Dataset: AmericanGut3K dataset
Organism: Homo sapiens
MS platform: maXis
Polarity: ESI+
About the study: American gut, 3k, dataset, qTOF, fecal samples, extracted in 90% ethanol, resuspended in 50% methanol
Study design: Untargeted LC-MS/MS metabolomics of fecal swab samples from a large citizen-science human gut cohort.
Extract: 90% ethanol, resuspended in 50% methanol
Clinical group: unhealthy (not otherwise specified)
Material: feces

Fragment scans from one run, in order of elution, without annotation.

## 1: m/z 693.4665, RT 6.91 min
strong (>30%): 691.461
medium (5-30%): 693.466

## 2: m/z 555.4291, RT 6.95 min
strong (>30%): 255.230
medium (5-30%): 256.234 537.398
weak (<5%): 555.430 538.401

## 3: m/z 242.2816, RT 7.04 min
strong (>30%): 242.284
medium (5-30%): 85.102
weak (<5%): 223.159 155.178

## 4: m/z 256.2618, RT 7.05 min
strong (>30%): 256.261
weak (<5%): 153.167 93.067 145.094 133.085 165.087 83.082 89.080 221.091 192.064 214.904

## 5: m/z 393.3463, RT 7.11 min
strong (>30%): 393.345
medium (5-30%): 195.118 307.311 377.326 81.066 229.103
weak (<5%): 194.121 99.115 105.045 345.303 293.297 138.909 391.325

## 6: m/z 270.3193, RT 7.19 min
strong (>30%): 85.100 86.105 142.117 109.097

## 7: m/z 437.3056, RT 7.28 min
strong (>30%): 98.982 377.270
medium (5-30%): 317.242 117.090 378.271 435.392 260.249 165.094 421.349 243.215 89.057 93.878 407.329 195.994 376.255 95.086 137.131 139.072 162.141 255.227 435.272 124.114

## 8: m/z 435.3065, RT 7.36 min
strong (>30%): 435.308 98.984 433.381 377.259
medium (5-30%): 133.085 333.329 335.328 83.084 375.283 391.339 100.983 183.086 433.287 95.083 433.338 139.983 152.146 356.277 141.166 152.114 153.158 210.120

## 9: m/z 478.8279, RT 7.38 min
strong (>30%): 283.258 133.085
medium (5-30%): 476.295 239.231 177.113 333.188 461.326 81.065 293.288 155.098 283.203 463.238 463.781 85.025 299.124 119.083 95.079 98.982 199.093 99.080 165.165 151.110

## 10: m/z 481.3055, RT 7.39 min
strong (>30%): 481.304 283.262
medium (5-30%): 284.269 221.139 479.328 239.235 89.058 83.083 210.113
weak (<5%): 436.916 470.458 232.119 479.383 478.791 133.084 177.119 117.088 436.351 123.115 121.095 478.831 171.096

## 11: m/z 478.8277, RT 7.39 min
strong (>30%): 283.263
medium (5-30%): 133.085 284.264 98.981 89.058 470.821 441.339 273.177 476.289 476.334 263.200 177.116 139.078 328.227 419.288 223.068 267.171 99.115 334.266 87.047 219.209 240.237

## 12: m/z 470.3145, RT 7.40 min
strong (>30%): 283.265 470.319 468.332
medium (5-30%): 423.351 457.308 397.261 215.052 144.077 179.129 305.017 87.044 95.089 222.141 177.116 468.397 133.088 183.207 185.057 318.271 446.811 239.230 143.084

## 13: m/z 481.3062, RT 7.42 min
strong (>30%): 481.305 283.263
medium (5-30%): 479.331 284.262 177.110 373.264 285.272 340.207 293.134 225.190 372.227 107.075 283.201
weak (<5%): 223.058 133.096 284.182 436.130 357.281 95.081 173.071 215.175 175.095

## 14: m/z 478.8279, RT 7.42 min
strong (>30%): 283.262 255.228 98.982
medium (5-30%): 177.110 470.834 256.233 166.090 297.085 329.237 333.186 134.089 155.092 204.082 282.247 117.090 199.158 284.265 417.285 134.054 139.048 164.101 351.702

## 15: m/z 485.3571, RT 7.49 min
strong (>30%): 485.363
medium (5-30%): 336.330 95.083 313.278 309.273 291.213 187.073 483.420 165.161 215.173 88.046 121.098 265.254 457.242 97.097 264.183 303.279 344.791 83.081 175.145 483.275 366.364

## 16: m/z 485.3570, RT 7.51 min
strong (>30%): 485.354
medium (5-30%): 337.322 230.197 210.113 482.392 430.180 111.117 137.096 365.740 99.112 114.101 314.266 87.041 119.085 335.254 423.324 112.121 291.225 449.302 89.057 206.136 336.327

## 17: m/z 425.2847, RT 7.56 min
strong (>30%): 425.289
medium (5-30%): 133.089 111.117 144.032 283.314 381.311 191.175 97.063 119.083 231.135 422.386 161.127 423.096 423.729 289.206 387.320 143.105 195.117 371.284 171.112 289.248 329.258

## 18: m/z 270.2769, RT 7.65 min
strong (>30%): 270.277
weak (<5%): 229.174 217.121 85.099 150.131

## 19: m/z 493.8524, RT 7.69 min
strong (>30%): 283.262
medium (5-30%): 284.269 89.059 133.083 477.382 99.080 478.383 177.110 310.285 309.275 117.090
weak (<5%): 157.118 177.162 205.165 188.096 373.720

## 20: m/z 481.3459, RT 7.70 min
strong (>30%): 481.350
medium (5-30%): 479.342 479.534 336.324
weak (<5%): 427.369 201.105 99.113 109.096 313.312 358.271 177.107 284.170 184.210 200.008 155.084 405.304 479.415 153.104 117.090 215.162 403.316 478.349

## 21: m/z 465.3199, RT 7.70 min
strong (>30%): 465.314
medium (5-30%): 126.020 405.302 223.059 255.231 445.383 341.292 428.377 177.108 205.155 166.089 219.085 247.114 428.224 137.094 231.134 351.211 418.354 447.343 157.098 83.048 205.190

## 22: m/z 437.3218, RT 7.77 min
strong (>30%): 437.323 98.983
weak (<5%): 420.694 267.168

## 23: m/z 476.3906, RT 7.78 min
strong (>30%): 309.277
medium (5-30%): 98.981 459.372 310.277 474.317 235.206 412.987 435.121 164.010 357.282 473.814
weak (<5%): 476.397 391.316 119.084 417.226 474.826 176.084

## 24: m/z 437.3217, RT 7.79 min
strong (>30%): 437.323 98.983
weak (<5%): 235.243 116.992 415.497 435.400 377.242

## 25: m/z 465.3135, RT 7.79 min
strong (>30%): 465.315
medium (5-30%): 463.353 95.083 406.305 173.130 225.042 81.071 405.300 87.068 198.101 340.183 133.098 297.314 171.114 239.154 133.085 445.383 215.177 408.310 177.105 298.080 299.067

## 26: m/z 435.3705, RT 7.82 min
strong (>30%): 98.982
medium (5-30%): 116.991 133.087 433.392
weak (<5%): 310.283 193.034

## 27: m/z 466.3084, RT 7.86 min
strong (>30%): 126.022 463.338 403.187 464.384 89.057 133.104 222.078 431.380 178.115 185.134 262.122 257.265 339.288 239.145 345.283 409.339 419.974 125.129 286.180 287.190
medium (5-30%): 107.082 137.132

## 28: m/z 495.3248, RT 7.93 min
strong (>30%): 495.324 311.293
medium (5-30%): 312.297 133.084 177.110 89.060 493.345 144.075 155.093 425.299
weak (<5%): 95.083 143.108 199.127 87.042 283.173 283.262 132.124 141.127

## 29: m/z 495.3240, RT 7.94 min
strong (>30%): 495.322 311.292
medium (5-30%): 312.297 177.108 133.084 98.985 89.056 267.265 493.347
weak (<5%): 221.141 265.180 81.067 339.289 199.167 283.171 171.135 365.273 199.123 453.025 84.061 250.306 319.241

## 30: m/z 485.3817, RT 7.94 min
strong (>30%): 485.378 311.292
medium (5-30%): 312.299 483.399 89.057
weak (<5%): 393.214 171.068 341.962 133.086 188.102 309.274 123.119 464.405 174.152 383.253 99.082 294.877 101.092 472.122 135.113 187.143 226.095
